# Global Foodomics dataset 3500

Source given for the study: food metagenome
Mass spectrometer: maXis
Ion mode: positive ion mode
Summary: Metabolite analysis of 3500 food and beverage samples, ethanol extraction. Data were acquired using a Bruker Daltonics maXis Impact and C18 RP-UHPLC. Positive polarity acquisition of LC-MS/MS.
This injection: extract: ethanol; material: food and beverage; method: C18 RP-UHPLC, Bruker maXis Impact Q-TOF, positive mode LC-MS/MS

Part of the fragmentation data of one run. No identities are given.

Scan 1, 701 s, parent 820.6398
m/z (Th) | int
:-: | :-:
820.637 | 100
817.549 | 1
818.569 | 1

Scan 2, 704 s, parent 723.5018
m/z (Th) | int
:-: | :-:
685.442 | 100
149.000 | 56
723.502 | 46
597.492 | 36
686.444 | 27
575.508 | 18
598.495 | 15
576.514 | 12
467.254 | 8
601.523 | 5

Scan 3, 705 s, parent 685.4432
m/z (Th) | int
:-: | :-:
685.443 | 100

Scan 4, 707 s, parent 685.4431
m/z (Th) | int
:-: | :-:
685.443 | 100

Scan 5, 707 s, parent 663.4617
m/z (Th) | int
:-: | :-:
495.272 | 100
551.336 | 65
607.398 | 42
552.339 | 34
439.209 | 33
496.275 | 32
608.402 | 22
663.463 | 18
440.214 | 8
383.147 | 8

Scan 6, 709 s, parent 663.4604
m/z (Th) | int
:-: | :-:
495.272 | 100
551.336 | 72
439.209 | 47
607.397 | 38
496.275 | 30
552.338 | 30
663.460 | 14
608.401 | 14
440.212 | 12
383.146 | 6

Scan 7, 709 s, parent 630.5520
m/z (Th) | int
:-: | :-:
630.550 | 100
193.125 | 10
627.508 | 7
411.286 | 6
628.557 | 5

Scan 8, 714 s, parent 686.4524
m/z (Th) | int
:-: | :-:
686.452 | 100
317.210 | 8
615.509 | 6
684.447 | 5
671.117 | 5
630.543 | 5
684.539 | 5

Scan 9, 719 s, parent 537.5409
m/z (Th) | int
:-: | :-:
282.283 | 100
283.286 | 21
299.310 | 20
281.299 | 12
300.315 | 5
537.540 | 3
284.288 | 3
254.254 | 1

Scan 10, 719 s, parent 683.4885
m/z (Th) | int
:-: | :-:
615.503 | 100
616.505 | 45
617.503 | 10
666.596 | 2

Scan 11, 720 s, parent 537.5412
m/z (Th) | int
:-: | :-:
282.282 | 100
283.286 | 23
299.309 | 22
281.299 | 12
300.313 | 4
537.540 | 3
284.288 | 2
310.314 | 2
254.257 | 1

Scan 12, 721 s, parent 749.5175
m/z (Th) | int
:-: | :-:
149.000 | 100
749.517 | 72
623.507 | 58
624.511 | 30
747.493 | 30
746.484 | 26
601.526 | 24
602.532 | 13
469.274 | 9
621.490 | 8

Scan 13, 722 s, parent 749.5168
m/z (Th) | int
:-: | :-:
149.001 | 100
749.514 | 91
623.506 | 73
624.511 | 34
601.527 | 31
602.526 | 13
747.503 | 11
621.488 | 8
622.494 | 8
467.254 | 7

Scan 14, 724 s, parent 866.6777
m/z (Th) | int
:-: | :-:
866.676 | 100
863.501 | 1

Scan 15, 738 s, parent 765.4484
m/z (Th) | int
:-: | :-:
765.448 | 100
323.198 | 14
487.222 | 13
465.242 | 12
459.251 | 8
170.982 | 6
488.230 | 6
629.511 | 4
460.255 | 3
637.434 | 3

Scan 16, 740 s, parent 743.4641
m/z (Th) | int
:-: | :-:
741.449 | 100
148.999 | 92
743.467 | 76
617.459 | 63
461.207 | 45
618.463 | 32
595.476 | 21
467.259 | 15
465.240 | 14
489.242 | 13

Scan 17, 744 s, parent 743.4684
m/z (Th) | int
:-: | :-:
741.450 | 100
148.999 | 78
743.464 | 72
617.456 | 42
461.208 | 40
618.456 | 23
595.482 | 20
467.259 | 13
124.940 | 12
621.485 | 11

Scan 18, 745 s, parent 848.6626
m/z (Th) | int
:-: | :-:
848.662 | 100

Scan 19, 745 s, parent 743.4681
m/z (Th) | int
:-: | :-:
149.000 | 100
741.447 | 59
743.465 | 58
617.459 | 53
618.460 | 28
461.207 | 26
621.487 | 24
595.475 | 12
601.524 | 11
596.480 | 9

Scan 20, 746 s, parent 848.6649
m/z (Th) | int
:-: | :-:
848.663 | 100

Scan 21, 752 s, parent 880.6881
m/z (Th) | int
:-: | :-:
880.690 | 100
877.487 | 6
286.994 | 5
878.494 | 2
283.023 | 2

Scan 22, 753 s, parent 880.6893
m/z (Th) | int
:-: | :-:
880.689 | 100
877.485 | 8
286.992 | 6
878.485 | 4
745.487 | 3

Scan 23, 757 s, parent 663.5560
m/z (Th) | int
:-: | :-:
663.555 | 100
661.411 | 3

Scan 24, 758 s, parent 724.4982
m/z (Th) | int
:-: | :-:
148.999 | 100
597.487 | 80
575.507 | 40
724.499 | 37
598.492 | 22
467.251 | 16
576.513 | 13
601.513 | 11
263.238 | 7
599.496 | 7

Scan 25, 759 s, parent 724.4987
m/z (Th) | int
:-: | :-:
148.999 | 100
597.487 | 64
575.507 | 32
724.501 | 23
598.492 | 17
467.253 | 14
576.509 | 10
601.517 | 10
623.500 | 7
599.497 | 7

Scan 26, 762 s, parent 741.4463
m/z (Th) | int
:-: | :-:
741.445 | 100
148.999 | 48
461.205 | 40
617.457 | 20
618.459 | 11
595.471 | 9
124.938 | 8
301.210 | 7
739.425 | 7
462.214 | 6

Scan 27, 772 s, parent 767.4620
m/z (Th) | int
:-: | :-:
767.461 | 100
489.237 | 10
325.211 | 7
467.254 | 7
323.200 | 7
465.242 | 6
170.980 | 4
487.220 | 4
459.250 | 4
765.497 | 3

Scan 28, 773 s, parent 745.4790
m/z (Th) | int
:-: | :-:
148.999 | 100
745.478 | 75
619.471 | 62
620.475 | 28
597.490 | 23
621.485 | 11
598.491 | 10
467.256 | 9
465.240 | 8
742.448 | 7

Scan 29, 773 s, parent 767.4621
m/z (Th) | int
:-: | :-:
767.461 | 100
325.215 | 9
489.239 | 8
323.197 | 8
467.252 | 7
487.222 | 6
465.239 | 5
459.250 | 2
765.493 | 2
764.172 | 2

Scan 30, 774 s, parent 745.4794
m/z (Th) | int
:-: | :-:
148.999 | 100
745.478 | 81
619.471 | 65
620.475 | 29
597.489 | 27
598.493 | 12
621.480 | 12
467.254 | 11
465.238 | 8
742.449 | 8
